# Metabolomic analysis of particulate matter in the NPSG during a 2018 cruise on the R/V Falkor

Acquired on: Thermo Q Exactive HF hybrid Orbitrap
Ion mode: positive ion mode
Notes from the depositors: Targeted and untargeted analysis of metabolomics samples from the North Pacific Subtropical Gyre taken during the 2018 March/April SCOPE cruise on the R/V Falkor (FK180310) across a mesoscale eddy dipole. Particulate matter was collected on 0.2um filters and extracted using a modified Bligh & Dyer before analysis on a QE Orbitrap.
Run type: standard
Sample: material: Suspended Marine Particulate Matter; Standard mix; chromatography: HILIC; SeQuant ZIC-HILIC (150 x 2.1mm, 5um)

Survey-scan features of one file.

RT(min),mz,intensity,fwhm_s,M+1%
1.07,212.136,4.7e4,18,-
1.07,225.123,4.6e4,18,-
1.07,336.165,4.1e4,7,-
1.09,348.238,5.1e4,16,-
1.11,294.952,9.4e4,120,-
1.11,139.050,7.8e4,5,-
1.11,114.055,6.7e4,27,-
1.11,100.040,6.1e4,31,-
1.11,114.066,6.1e4,20,-
1.11,329.158,5.9e4,93,-
1.11,383.400,5.7e4,5,-
1.11,235.132,5.4e4,17,-
1.11,318.228,5.3e4,6,-
1.11,260.186,4.4e4,7,-
1.11,138.055,4.2e4,6,-
1.12,90.055,5.0e4,45,-
1.12,268.155,4.6e4,9,-
1.12,138.103,4.3e4,10,-
1.12,283.116,4.2e4,15,-
1.14,64.016,4.6e4,4,-
1.14,404.264,4.6e4,14,-
1.15,101.080,4.7e4,9,-
1.15,227.201,3.9e4,5,-
1.17,198.149,5.2e4,66,-
1.18,212.074,6.9e4,24,-
1.18,122.105,6.6e4,14,-
1.18,148.087,5.9e4,84,-
1.18,289.164,5.9e4,28,-
1.18,338.181,4.8e4,12,-
1.18,315.143,4.2e4,15,-
1.20,178.123,8.2e4,165,-
1.20,228.159,5.4e4,68,-
1.20,313.996,5.2e4,8,-
1.20,117.103,5.0e4,29,-
1.20,214.144,4.7e4,16,-
1.20,73.532,4.3e4,6,-
1.23,309.041,4.8e4,16,-
1.23,220.154,4.6e4,9,-
1.23,135.102,4.4e4,7,-
1.24,96.045,6.1e4,29,-
1.24,213.160,5.2e4,25,-
1.24,125.091,5.2e4,18,-
1.24,105.045,4.6e4,11,-
1.24,197.081,4.4e4,5,-
1.26,410.239,8.3e4,124,-
1.26,286.165,5.9e4,37,-
1.26,110.069,5.0e4,19,-
1.26,154.094,4.0e4,9,-
1.26,225.021,4.0e4,7,-
1.28,256.264,1.1e5,114,-
1.28,121.966,7.6e4,90,-
1.28,394.207,5.4e4,7,-
1.28,399.394,5.1e4,18,-
1.28,267.122,5.1e4,6,-
1.28,151.098,5.0e4,19,-
1.28,221.153,4.7e4,21,-
1.29,299.185,5.6e4,9,-
1.29,235.132,5.1e4,19,-
1.29,281.174,4.9e4,14,-
1.31,106.066,5.5e4,12,-
1.35,142.123,5.9e4,20,-
1.35,143.067,5.5e4,26,-
1.35,135.067,5.4e4,27,-
1.35,265.143,5.1e4,13,-
1.35,329.196,4.6e4,14,-
1.35,97.102,4.5e4,9,-
1.35,132.066,4.4e4,8,-
1.37,110.105,5.1e4,90,-
1.37,138.103,4.8e4,11,-
1.37,318.228,4.4e4,10,-
1.38,236.149,4.8e4,27,-
1.38,125.045,4.7e4,28,-
1.38,105.954,4.3e4,7,-
1.40,271.190,5.7e4,28,-
1.40,325.164,4.5e4,23,-
1.41,313.045,1.0e5,125,-
1.41,225.123,5.7e4,13,-
1.41,243.207,5.5e4,47,-
1.41,228.232,4.8e4,37,-
1.43,354.212,5.7e4,50,-
1.43,128.107,5.2e4,62,-
1.43,145.086,4.7e4,9,-
1.46,315.301,5.1e4,15,-
1.46,137.071,4.7e4,10,-
1.47,396.037,4.9e4,22,-
1.47,249.185,4.3e4,9,-
1.49,90.055,5.1e4,9,-
1.49,189.113,4.6e4,11,-
1.49,362.181,4.3e4,9,-
1.52,102.022,5.5e4,27,-
1.54,251.164,6.9e4,128,-
1.54,505.239,6.0e4,4,-
1.55,376.196,6.7e4,30,-
1.55,161.132,6.3e4,92,-
1.55,226.108,4.9e4,16,-
1.57,380.264,5.6e4,8,-
1.57,281.138,5.3e4,23,-
1.57,360.238,5.3e4,23,-
1.57,393.286,5.1e4,5,-
1.57,220.154,5.0e4,11,-
